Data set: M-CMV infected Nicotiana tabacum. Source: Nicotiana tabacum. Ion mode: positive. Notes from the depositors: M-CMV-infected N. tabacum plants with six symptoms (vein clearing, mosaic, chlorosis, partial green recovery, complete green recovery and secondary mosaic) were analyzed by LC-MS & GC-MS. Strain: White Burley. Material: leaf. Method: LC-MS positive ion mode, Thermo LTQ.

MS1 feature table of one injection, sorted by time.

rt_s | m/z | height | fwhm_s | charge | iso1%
77 | 321.2 | 1.4e4 | 5 | - | -
77 | 230.3 | 1.4e4 | 4 | - | -
77 | 286.2 | 2.7e4 | 6 | - | -
77 | 344.2 | 1.6e4 | 2 | - | -
77 | 399.7 | 1.5e4 | 3 | - | -
78 | 160.1 | 2.9e4 | 3 | - | -
78 | 200.1 | 2.1e4 | 7 | - | -
78 | 441.1 | 1.8e4 | 2 | - | -
78 | 178.1 | 1.4e4 | 7 | - | -
78 | 323.9 | 4.7e4 | 3 | - | -
78 | 297.0 | 1.4e4 | 6 | - | -
79 | 206.2 | 4.8e4 | 2 | 1 | 24
79 | 129.1 | 1.7e4 | 5 | - | -
79 | 360.1 | 1.6e4 | 4 | - | -
79 | 341.1 | 5.1e4 | 2 | - | -
79 | 340.0 | 4.6e4 | 1 | - | -
79 | 358.2 | 2.1e4 | 3 | - | -
79 | 259.1 | 2.0e4 | 5 | - | -
79 | 107.0 | 1.9e4 | 3 | - | -
79 | 338.3 | 1.2e4 | 2 | - | -
79 | 146.3 | 4.1e4 | 3 | - | -
79 | 339.0 | 4.0e4 | 2 | - | -
79 | 266.9 | 4.0e4 | 2 | - | -
79 | 289.4 | 3.7e4 | 3 | - | -
79 | 291.0 | 2.3e4 | 2 | - | -
79 | 288.1 | 2.2e4 | 4 | - | -
79 | 290.3 | 1.6e4 | 4 | - | -
79 | 158.2 | 1.3e4 | 24 | - | -
80 | 439.0 | 4.9e4 | 3 | 1 | 42
80 | 289.9 | 4.2e4 | 3 | - | -
80 | 484.1 | 3.1e4 | 1 | 1 | 21
80 | 221.2 | 1.8e4 | 2 | - | -
80 | 233.2 | 1.5e4 | 4 | - | -
80 | 278.5 | 2.9e4 | 3 | - | -
80 | 274.1 | 2.3e4 | 3 | - | -
80 | 292.0 | 1.4e4 | 3 | - | -
81 | 324.8 | 5.7e4 | 2 | - | -
81 | 346.2 | 3.7e4 | 2 | 1 | 25
81 | 241.2 | 3.7e4 | 10 | - | -
81 | 177.0 | 2.7e4 | 2 | - | -
